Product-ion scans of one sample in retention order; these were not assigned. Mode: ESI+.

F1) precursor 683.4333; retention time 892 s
Mz <- c(623.3323, 665.4091, 666.4413)
relInt <- c(22, 33, 100)

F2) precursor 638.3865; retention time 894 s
Mz <- c(184.0314, 298.9899, 439.3972, 453.4552, 459.2654, 577.4518, 578.5692, 582.3557, 583.2796, 602.5780, 603.4065, 620.4495, 621.4312)
relInt <- c(3, 3, 2, 3, 9, 3, 6, 3, 3, 3, 3, 100, 70)

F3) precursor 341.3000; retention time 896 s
Mz <- c(81.0974, 85.1049, 95.0889, 97.0904, 109.0880, 111.0865, 123.0513, 137.0716, 151.1345, 201.1661, 247.2149, 249.2164, 257.1505, 265.2547, 267.2447, 270.1198, 271.1133, 283.1170, 285.1884, 295.1782, 296.9474, 299.2393, 303.2046, 305.2828, 313.2003, 322.1837, 323.2011, 324.2068)
relInt <- c(15, 7, 20, 20, 16, 11, 14, 9, 6, 4, 10, 9, 4, 15, 37, 4, 25, 8, 100, 7, 9, 6, 22, 10, 10, 13, 86, 6)

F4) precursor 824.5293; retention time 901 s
Mz <- c(191.0436, 235.0785, 247.1817, 255.1274, 265.1338, 273.1949, 279.0973, 289.2858, 291.2263, 299.1898, 305.2068, 317.2299, 323.1665, 335.2391, 343.2037, 367.2746, 411.2191, 681.4193, 763.6260, 764.5992, 765.3675, 806.5986, 807.6015, 808.2319)
relInt <- c(4, 18, 6, 3, 2, 3, 8, 3, 23, 3, 3, 4, 5, 12, 2, 3, 2, 5, 15, 53, 3, 12, 100, 4)

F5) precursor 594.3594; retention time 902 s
Mz <- c(184.0453, 534.4864, 548.4638, 558.5101, 559.3868, 575.4058, 576.4221, 577.3524)
relInt <- c(7, 4, 3, 4, 7, 4, 54, 100)

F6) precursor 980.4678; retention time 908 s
Mz <- c(227.0418, 325.0350, 358.3004, 493.2590, 505.2890, 511.2574, 577.6007, 621.7103, 638.4836, 654.3586, 721.9993, 737.6143, 777.4186, 795.4871, 796.2645, 811.3559, 815.5535, 872.7489, 891.5035, 897.2816, 900.6246, 906.5056, 910.6312, 927.5425, 940.4598, 945.5070, 962.6084, 963.6606)
relInt <- c(10, 3, 3, 100, 2, 40, 3, 3, 2, 2, 2, 5, 67, 73, 3, 3, 3, 4, 3, 2, 2, 3, 2, 4, 3, 11, 9, 16)

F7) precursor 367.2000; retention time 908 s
Mz <- c(297.0985, 311.1317, 331.2147, 339.1913, 348.2584, 349.2265)
relInt <- c(91, 4, 100, 6, 3, 11)

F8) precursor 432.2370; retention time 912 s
Mz <- c(233.0726, 279.1566, 280.2071, 317.2062, 318.2035, 320.9777, 322.8729, 361.2448, 362.2484, 385.2948, 386.2553, 413.3664, 414.2620, 415.2340)
relInt <- c(7, 16, 3, 66, 22, 2, 2, 100, 32, 9, 4, 2, 11, 32)

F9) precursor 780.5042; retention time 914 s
Mz <- c(191.0212, 235.0642, 247.1647, 255.1291, 279.0771, 291.2092, 299.1708, 305.2009, 317.2301, 323.1203, 335.2142, 367.1761, 637.3460, 719.6085, 720.5368, 762.5379, 763.5494)
relInt <- c(3, 16, 5, 2, 6, 18, 3, 2, 3, 4, 10, 3, 4, 4, 37, 3, 100)

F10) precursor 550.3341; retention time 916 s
Mz <- c(265.1647, 383.3257, 409.3484, 427.2905, 445.4324, 463.1762, 506.3238, 507.2363, 514.3506, 515.4229, 532.5276, 533.3633, 541.3684, 541.9931)
relInt <- c(18, 2, 2, 2, 4, 3, 6, 34, 3, 9, 19, 100, 23, 8)

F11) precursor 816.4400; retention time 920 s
Mz <- c(107.0493, 135.0803, 136.0836, 137.0869, 184.0731, 325.1787, 326.1841, 327.1867, 419.2207, 420.2243, 421.2295, 705.3731)
relInt <- c(4, 100, 36, 3, 13, 5, 5, 3, 8, 13, 9, 2)

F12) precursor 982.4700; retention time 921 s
Mz <- c(229.0340, 325.1486, 383.3353, 493.2499, 494.3198, 495.3113, 512.3539, 513.3077, 514.0745, 569.4169, 735.4374, 737.3367, 738.4568, 739.4725, 748.3782, 753.4838, 777.3999, 778.4297, 779.4744, 796.4352, 797.4589, 895.4252, 896.4044, 902.3706, 947.5651, 962.2932, 964.6621, 965.4634)
relInt <- c(15, 2, 3, 100, 31, 15, 6, 28, 3, 6, 2, 6, 5, 3, 2, 2, 62, 16, 35, 18, 78, 4, 6, 4, 6, 2, 4, 6)

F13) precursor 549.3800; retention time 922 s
Mz <- c(444.3042, 462.3469, 506.2639, 514.3958, 531.3325, 532.3985, 540.8758)
relInt <- c(3, 2, 16, 29, 7, 100, 2)

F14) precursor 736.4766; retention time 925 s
Mz <- c(191.0264, 235.0693, 247.1655, 279.1047, 291.1877, 299.1468, 305.2072, 323.1232, 335.2310, 593.3265, 675.5582, 676.5186, 718.6331, 719.5098, 720.1829)
relInt <- c(2, 10, 3, 5, 14, 2, 3, 2, 7, 4, 4, 30, 4, 100, 4)

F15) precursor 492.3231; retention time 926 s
Mz <- c(363.3214, 364.3630, 419.2876, 421.3429, 422.3385, 436.2399, 455.3819, 456.3574, 474.3847, 475.3245, 476.0168, 483.8104)
relInt <- c(6, 2, 3, 14, 9, 7, 2, 3, 11, 100, 8, 11)

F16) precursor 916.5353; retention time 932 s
Mz <- c(195.0305, 219.0229, 235.0992, 238.9771, 247.1405, 255.1047, 273.2408, 279.0702, 283.0210, 289.2446, 291.1862, 299.1854, 317.1918, 323.2030, 327.0156, 335.2264, 343.1936, 371.1173, 379.2852, 387.1951, 415.1908, 459.2724, 503.2783, 547.2357, 591.3328, 773.4352, 898.4499, 899.5424)
relInt <- c(6, 3, 8, 9, 15, 4, 5, 5, 56, 9, 55, 7, 11, 4, 19, 29, 6, 8, 4, 4, 7, 6, 4, 4, 5, 14, 5, 100)

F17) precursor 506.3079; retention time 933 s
Mz <- c(265.1572, 296.3076, 325.0187, 365.2810, 407.2451, 488.3533, 489.2962, 489.9437)
relInt <- c(11, 3, 3, 2, 3, 15, 100, 5)

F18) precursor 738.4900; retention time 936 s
Mz <- c(191.0087, 192.0372, 235.0617, 236.0244, 237.0387, 247.1659, 248.1737, 279.0846, 280.1029, 281.1692, 291.1801, 292.2009, 293.1625, 299.1457, 318.2448, 323.1009, 324.1188, 335.2161, 336.2337, 337.1983, 594.3059, 595.3580, 677.4929, 678.4924, 720.4843, 721.5144, 722.2916)
relInt <- c(4, 2, 14, 8, 4, 4, 4, 5, 4, 3, 14, 15, 8, 2, 3, 2, 3, 6, 7, 5, 3, 9, 2, 3, 15, 100, 3)

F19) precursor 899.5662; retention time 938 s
Mz <- c(296.2132, 310.1735, 340.1740, 384.2181, 427.3127, 428.2565, 440.2795, 471.3657, 472.3185, 484.3160, 515.3584, 516.3225, 528.3829, 572.4314, 616.5073, 632.4396, 660.5115, 676.5162, 704.5546, 720.5042, 748.5310, 751.4775, 764.5224, 765.5481, 779.5316, 792.5913, 808.5692, 882.5778)
relInt <- c(21, 10, 17, 15, 9, 16, 14, 13, 11, 21, 15, 11, 43, 44, 32, 10, 39, 11, 19, 15, 100, 24, 22, 14, 13, 29, 56, 20)

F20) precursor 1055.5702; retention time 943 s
Mz <- c(361.2569, 413.2709, 502.2784, 554.2977)
relInt <- c(29, 52, 73, 100)

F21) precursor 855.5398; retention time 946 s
Mz <- c(296.1779, 310.1735, 340.2209, 354.2150, 384.2470, 428.2558, 440.3228, 471.3286, 472.3232, 484.3831, 515.3188, 528.4058, 559.5236, 560.4603, 572.4258, 616.4654, 660.4866, 676.5060, 704.5408, 707.4506, 720.5009, 721.4892, 735.4942, 748.5711, 764.5455, 792.5169, 837.6331, 838.6036)
relInt <- c(22, 11, 20, 9, 19, 15, 23, 21, 12, 33, 15, 51, 10, 9, 30, 42, 17, 15, 100, 16, 23, 23, 14, 24, 51, 10, 19, 16)

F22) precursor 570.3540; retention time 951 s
Mz <- c(184.0139, 511.2365, 552.3475, 553.4238, 561.6027)
relInt <- c(100, 19, 92, 10, 2)

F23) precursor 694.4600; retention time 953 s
Mz <- c(191.0241, 192.1408, 235.0811, 236.0786, 237.0390, 247.2359, 248.1400, 279.0974, 280.0869, 281.1562, 291.1938, 292.1758, 293.2058, 335.1945, 336.2443, 337.2110, 550.2831, 551.3237, 676.4834, 677.4727)
relInt <- c(2, 2, 11, 8, 4, 2, 3, 4, 4, 3, 10, 13, 7, 5, 7, 6, 4, 9, 6, 100)

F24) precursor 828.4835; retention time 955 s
Mz <- c(175.0081, 193.0692, 194.9673, 209.0851, 219.0340, 235.1294, 238.9711, 247.1368, 255.0720, 273.1337, 279.0932, 283.0147, 289.1656, 291.1610, 299.1026, 317.1837, 327.0299, 335.1876, 343.2231, 371.0425, 379.2104, 415.1010, 459.2161, 503.2577, 629.5245, 643.5612, 685.2938, 811.4063)
relInt <- c(4, 4, 11, 3, 4, 9, 13, 18, 8, 6, 7, 63, 7, 68, 8, 9, 23, 37, 5, 9, 3, 8, 6, 5, 4, 3, 22, 100)

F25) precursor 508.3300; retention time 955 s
Mz <- c(184.0123, 421.2708, 471.3361, 490.3601, 491.3396)
relInt <- c(93, 35, 2, 100, 31)

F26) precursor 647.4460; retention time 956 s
Mz <- c(235.0897, 279.1253, 291.2215, 335.2614, 505.3009, 587.4568, 629.5895, 630.4786, 631.4672)
relInt <- c(6, 3, 10, 5, 7, 70, 4, 100, 26)

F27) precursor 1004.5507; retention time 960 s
Mz <- c(252.2068, 489.0036, 493.3557, 494.3174, 502.5817, 528.3369, 535.3800, 536.4449, 610.4916, 709.6859, 745.6573, 767.5891, 777.4667, 778.4716, 779.5243, 780.4910, 781.8385, 819.5086, 820.5128, 821.6876, 845.4878, 890.9377, 914.5313, 946.7210, 969.5510, 970.6037, 987.4906, 988.6197)
relInt <- c(3, 2, 23, 41, 3, 3, 23, 25, 4, 3, 6, 3, 30, 100, 5, 7, 3, 12, 80, 4, 2, 4, 2, 3, 5, 8, 13, 52)

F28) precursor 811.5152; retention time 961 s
Mz <- c(252.1412, 296.1595, 310.1669, 340.2181, 354.2258, 384.2631, 427.2988, 428.2870, 440.3195, 471.3079, 484.3710, 515.3230, 516.3636, 528.4094, 559.4074, 572.4222, 616.4543, 632.4324, 660.4787, 663.4044, 676.5148, 677.4265, 691.4367, 704.5157, 720.5433, 748.5308, 793.5590, 794.5443)
relInt <- c(11, 34, 17, 28, 13, 20, 14, 17, 27, 24, 53, 26, 13, 37, 12, 47, 19, 16, 100, 15, 22, 25, 12, 23, 62, 15, 12, 18)

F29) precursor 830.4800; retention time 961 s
Mz <- c(194.9773, 196.9642, 235.1205, 239.0295, 241.1059, 247.1889, 248.2084, 255.1894, 279.1931, 283.0594, 284.0344, 285.0408, 289.2187, 291.1749, 292.2002, 299.1649, 317.2399, 327.1472, 328.1371, 329.1216, 335.2449, 336.2075, 373.1043, 417.2479, 686.4561, 687.4437, 812.4643, 813.4912)
relInt <- c(8, 10, 11, 8, 10, 18, 6, 10, 9, 30, 13, 52, 9, 80, 31, 12, 13, 8, 7, 19, 41, 18, 8, 6, 14, 22, 85, 100)

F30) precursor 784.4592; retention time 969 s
Mz <- c(175.0468, 184.0340, 191.0638, 195.0026, 209.0814, 211.0801, 219.0355, 235.0883, 239.0398, 247.1771, 255.1142, 273.1949, 279.1492, 283.0358, 289.2264, 291.2083, 299.1649, 317.2297, 323.1822, 327.0721, 335.2130, 371.0754, 379.2456, 415.1349, 423.3601, 459.1690, 641.3123, 767.4559)
relInt <- c(4, 5, 5, 14, 5, 4, 4, 8, 15, 20, 7, 6, 8, 73, 7, 84, 9, 10, 4, 25, 41, 10, 4, 8, 4, 5, 29, 100)

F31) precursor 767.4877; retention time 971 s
Mz <- c(239.0994, 252.1273, 283.1408, 296.1494, 310.1761, 340.2000, 354.2211, 384.2330, 427.3241, 428.2688, 440.3332, 471.3036, 472.3004, 484.3488, 515.3359, 528.3965, 559.2968, 572.4347, 588.4248, 616.4588, 619.3885, 632.4724, 633.3936, 660.5011, 676.4969, 704.4897, 749.5204, 750.5377)
relInt <- c(14, 15, 14, 44, 17, 32, 13, 23, 19, 14, 51, 35, 18, 42, 23, 55, 19, 20, 13, 100, 18, 18, 25, 21, 54, 19, 16, 29)

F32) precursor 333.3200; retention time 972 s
Mz <- c(74.1066, 85.0950, 86.0718, 118.0738, 122.0505, 123.0217, 270.2689, 284.2790, 285.2574, 314.2986, 315.2559)
relInt <- c(5, 3, 3, 3, 100, 4, 7, 27, 4, 16, 4)

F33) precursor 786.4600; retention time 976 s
Mz <- c(175.0572, 184.0190, 191.1185, 196.9805, 235.0882, 239.0912, 241.0144, 247.1698, 255.1230, 279.1143, 283.0363, 284.1082, 285.0562, 291.1948, 292.1696, 299.2525, 317.3080, 327.0764, 328.1127, 329.0780, 335.2347, 336.2374, 373.2212, 417.2369, 642.3260, 643.3363, 768.4659, 769.4868)
relInt <- c(7, 40, 6, 13, 9, 6, 12, 21, 7, 9, 23, 13, 53, 75, 22, 6, 10, 9, 6, 18, 37, 13, 9, 6, 10, 25, 44, 100)

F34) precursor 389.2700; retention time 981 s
Mz <- c(103.0166, 119.0300, 131.0297, 133.0309, 145.0392, 147.0753, 157.0174, 171.1469, 185.0613, 187.1919, 189.1806, 201.1158, 203.1512, 225.1536, 254.2787, 269.1991, 287.2113, 288.2744, 297.2687, 315.1653, 332.2625, 333.1552, 343.2084, 351.2030, 352.1947, 353.1794, 371.2453, 372.1791)
relInt <- c(33, 9, 12, 8, 7, 9, 14, 10, 9, 9, 8, 8, 50, 8, 27, 100, 12, 8, 8, 12, 7, 23, 9, 40, 20, 52, 36, 10)

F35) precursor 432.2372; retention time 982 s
Mz <- c(172.0763, 279.1700, 280.1960, 288.2704, 298.2582, 299.2690, 304.3081, 305.2382, 312.3068, 317.2164, 318.2655, 318.9759, 320.9034, 322.8889, 331.2156, 332.2910, 343.1403, 361.2451, 362.2447, 375.2584, 376.1845, 386.3173, 387.2908, 396.2607, 397.2710, 413.2930, 414.2424, 415.2248)
relInt <- c(3, 23, 4, 8, 3, 4, 6, 7, 3, 9, 2, 2, 9, 6, 4, 3, 3, 100, 25, 3, 5, 6, 3, 2, 5, 10, 22, 61)

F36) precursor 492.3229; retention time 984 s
Mz <- c(392.7850, 419.2195, 421.3140, 422.3091, 435.2548, 436.2292, 474.3917, 475.3192, 483.9081)
relInt <- c(2, 3, 4, 2, 4, 22, 8, 100, 58)

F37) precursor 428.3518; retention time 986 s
Mz <- c(210.1341, 228.1969, 243.1160, 271.1258, 285.1955, 297.7447, 299.0652, 309.2258, 311.2362, 318.8656, 328.2686, 329.3162, 340.9407, 343.0782, 353.2191, 353.8399, 355.0323, 372.2395, 381.2148, 382.2315, 392.3092, 393.2617, 397.2771, 400.1985, 410.2980, 411.2529, 419.1136, 419.7952)
relInt <- c(6, 7, 14, 14, 4, 5, 89, 6, 3, 4, 18, 2, 9, 2, 3, 4, 100, 7, 3, 34, 4, 6, 43, 2, 42, 39, 3, 5)

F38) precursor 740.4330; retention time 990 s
Mz <- c(150.9718, 165.0117, 175.0445, 191.0562, 194.9932, 209.0694, 235.0909, 238.9968, 247.1644, 253.1041, 255.1340, 273.2147, 279.1057, 283.0576, 289.2263, 291.1961, 297.0932, 299.1562, 317.2276, 323.1359, 327.0554, 335.2316, 371.1275, 379.2499, 415.1466, 423.2899, 597.3146, 723.4504)
relInt <- c(14, 4, 4, 5, 13, 7, 8, 13, 18, 5, 7, 5, 6, 67, 5, 83, 4, 7, 9, 4, 25, 42, 11, 4, 7, 3, 42, 100)

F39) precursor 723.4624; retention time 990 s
Mz <- c(239.1001, 252.1382, 283.1470, 292.1449, 296.1611, 310.1845, 340.2003, 384.2406, 396.2673, 427.2621, 428.2657, 440.3228, 441.3292, 471.3143, 484.3597, 515.3646, 528.3954, 544.3760, 559.3458, 572.4161, 575.3589, 588.4373, 589.3799, 603.3951, 616.4736, 632.4557, 660.4625, 706.4870)
relInt <- c(20, 19, 15, 11, 50, 21, 41, 19, 17, 28, 22, 46, 17, 35, 57, 31, 23, 16, 18, 100, 15, 15, 23, 15, 19, 49, 21, 27)

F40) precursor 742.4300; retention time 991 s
Mz <- c(152.9405, 191.0557, 196.9829, 209.0068, 235.1685, 240.9848, 247.2329, 255.0873, 273.2254, 279.1146, 283.0219, 284.0295, 285.0448, 289.2187, 291.1947, 292.2022, 293.2572, 299.1619, 317.2386, 329.0717, 335.2112, 336.2312, 373.1135, 417.1868, 598.3116, 599.2889, 724.4235, 725.4285)
relInt <- c(15, 5, 11, 6, 7, 13, 18, 7, 5, 7, 11, 8, 51, 7, 71, 13, 6, 7, 8, 19, 38, 8, 9, 6, 6, 38, 21, 100)

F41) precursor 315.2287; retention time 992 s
Mz <- c(117.0475, 121.0452, 133.0235, 147.0359, 163.1453, 165.0797, 177.1010, 187.0811, 191.1251, 193.1051, 195.1470, 209.1150, 221.1684, 227.0850, 233.1906, 241.1484, 245.1477, 253.1195, 255.2819, 259.1234, 269.2207, 271.1343, 273.2088, 279.2085, 287.2301, 296.2650, 297.2017, 298.2659)
relInt <- c(53, 13, 57, 4, 3, 63, 17, 20, 3, 7, 4, 100, 7, 20, 4, 4, 61, 10, 6, 15, 14, 11, 3, 4, 5, 7, 49, 10)

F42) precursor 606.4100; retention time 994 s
Mz <- c(146.9864, 165.0545, 190.9730, 209.0342, 210.0837, 235.0440, 236.0628, 237.0781, 265.1795, 279.0878, 280.0650, 291.2051, 292.1950, 293.1946, 309.1699, 323.2158, 335.2123, 336.2288, 337.2397, 367.1363, 409.2000, 461.2433, 462.2286, 463.2191, 571.2774, 588.4332, 589.4261, 590.0740)
relInt <- c(4, 3, 5, 3, 2, 11, 7, 4, 5, 5, 4, 8, 11, 7, 3, 3, 5, 8, 6, 4, 40, 5, 15, 16, 14, 23, 100, 4)

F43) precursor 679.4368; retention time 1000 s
Mz <- c(239.1430, 252.1655, 283.1616, 292.2498, 296.1757, 310.2118, 340.2354, 383.2212, 384.2724, 396.3265, 427.3337, 440.3534, 441.3751, 471.3185, 484.3818, 485.3729, 515.3976, 528.4202, 531.3441, 544.5193, 545.4473, 572.4775, 573.4611, 588.4766, 603.4027, 616.4901, 661.5455, 662.4943)
relInt <- c(16, 14, 12, 10, 46, 10, 28, 13, 17, 16, 25, 44, 10, 33, 13, 10, 27, 77, 26, 9, 9, 16, 10, 31, 12, 16, 16, 100)

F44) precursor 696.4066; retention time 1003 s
Mz <- c(150.9605, 165.0340, 191.0401, 194.9767, 209.0559, 211.1483, 235.0801, 238.9954, 247.1783, 253.1049, 255.1126, 273.2151, 279.1230, 283.0484, 289.2211, 291.1904, 297.0854, 299.1555, 317.2777, 327.0597, 335.2140, 371.0903, 379.2621, 415.1851, 423.2492, 553.2581, 678.6865, 679.4268)
relInt <- c(38, 7, 5, 12, 11, 3, 9, 12, 17, 6, 8, 4, 7, 66, 4, 81, 4, 4, 9, 24, 40, 10, 5, 5, 4, 63, 8, 100)

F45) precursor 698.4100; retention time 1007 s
Mz <- c(121.0647, 121.9803, 132.1043, 151.0153, 152.0188, 153.0125, 153.0478, 165.0907, 197.0384, 209.1165, 247.2055, 291.2314, 301.7853, 337.4165, 357.8803, 363.7351, 544.6215, 669.0258)
relInt <- c(11, 3, 3, 18, 6, 100, 4, 11, 4, 4, 21, 26, 3, 3, 3, 3, 3, 4)

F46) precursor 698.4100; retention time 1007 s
Mz <- c(151.0466, 152.9731, 165.0397, 197.0105, 209.0880, 235.0793, 241.0056, 247.1821, 253.1148, 255.1562, 279.1458, 283.0974, 284.0863, 285.0500, 291.1976, 292.2030, 293.2075, 297.1178, 317.2194, 329.1839, 335.2407, 336.2351, 373.1221, 379.2349, 423.1536, 555.3046, 680.5502, 681.4175)
relInt <- c(4, 29, 6, 9, 9, 8, 10, 15, 4, 6, 4, 5, 6, 43, 63, 8, 5, 4, 6, 16, 31, 4, 8, 5, 5, 54, 8, 100)

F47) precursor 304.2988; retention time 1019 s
Mz <- c(91.0675, 118.0940, 122.0466, 123.0058, 163.0986, 193.0614, 212.2063, 213.2661, 217.1918, 218.0992, 231.1727, 233.1433, 242.0457, 243.1295, 247.1883, 248.2007, 249.0962, 258.2092, 259.0830, 261.3212, 268.2905, 269.1220, 276.3189, 285.2041, 286.2182, 287.1879)
relInt <- c(20, 6, 56, 3, 2, 2, 100, 8, 2, 3, 3, 3, 11, 2, 2, 12, 3, 3, 2, 5, 11, 2, 7, 14, 84, 25)

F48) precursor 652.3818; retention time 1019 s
Mz <- c(150.9547, 165.0376, 184.0149, 194.9861, 209.0663, 233.1981, 235.0676, 239.0353, 247.1908, 253.0859, 259.2195, 279.1454, 283.0573, 291.2007, 297.1096, 317.2273, 327.0757, 335.2360, 341.1902, 371.1413, 379.2471, 415.2157, 467.3481, 509.2309, 510.1615, 597.3570, 634.6133, 635.4017)
relInt <- c(40, 11, 22, 9, 14, 7, 6, 11, 13, 7, 15, 4, 48, 59, 6, 6, 22, 40, 4, 6, 5, 4, 4, 100, 5, 7, 16, 76)

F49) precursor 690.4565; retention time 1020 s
Mz <- c(183.9852, 305.2362, 357.1770, 393.2501, 437.1910, 447.2999, 505.4736, 543.3717, 549.5403, 587.4653, 592.4743, 599.4520, 603.4312, 617.4036, 620.4440, 629.3776, 631.3778, 634.4203, 644.3375, 646.4330, 647.4156, 654.3694, 655.4312, 672.3647, 673.4292, 678.9068, 681.3318, 690.4515)
relInt <- c(39, 10, 11, 6, 10, 11, 21, 6, 22, 47, 9, 6, 7, 20, 7, 7, 19, 11, 9, 7, 7, 19, 32, 100, 80, 8, 10, 20)

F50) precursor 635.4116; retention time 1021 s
Mz <- c(239.1300, 252.1488, 253.1284, 283.1413, 292.1687, 296.1783, 310.1938, 312.1905, 340.2200, 383.2678, 396.3108, 424.3012, 427.3257, 440.3434, 441.3488, 471.3492, 484.3866, 487.3190, 500.4116, 528.3993, 529.3785, 535.3893, 544.4150, 559.4167, 565.4117, 572.4068, 617.4304, 618.4537)
relInt <- c(17, 17, 9, 10, 10, 42, 19, 11, 38, 15, 28, 10, 25, 15, 32, 53, 87, 35, 10, 16, 12, 12, 29, 23, 21, 19, 97, 100)

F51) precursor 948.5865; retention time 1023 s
Mz <- c(255.1413, 273.1374, 313.2116, 401.2178, 473.2946, 513.3677, 601.3615, 673.4186, 713.4887, 801.4676, 913.6055, 931.5147)
relInt <- c(3, 7, 16, 5, 15, 26, 7, 16, 26, 5, 100, 11)

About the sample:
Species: Homo sapiens
MS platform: LTQ Orbitrap Velos
Preparation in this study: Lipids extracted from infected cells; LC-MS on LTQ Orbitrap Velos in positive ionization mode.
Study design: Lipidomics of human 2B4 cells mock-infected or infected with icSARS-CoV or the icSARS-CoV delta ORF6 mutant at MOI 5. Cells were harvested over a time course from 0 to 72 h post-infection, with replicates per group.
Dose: MOI 5
Time: 72 h post-infection
Treatment: icSARS-CoV infection
Material: cells
Method: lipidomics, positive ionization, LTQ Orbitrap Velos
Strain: 2B4
Data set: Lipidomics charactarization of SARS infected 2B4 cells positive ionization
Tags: proteomics
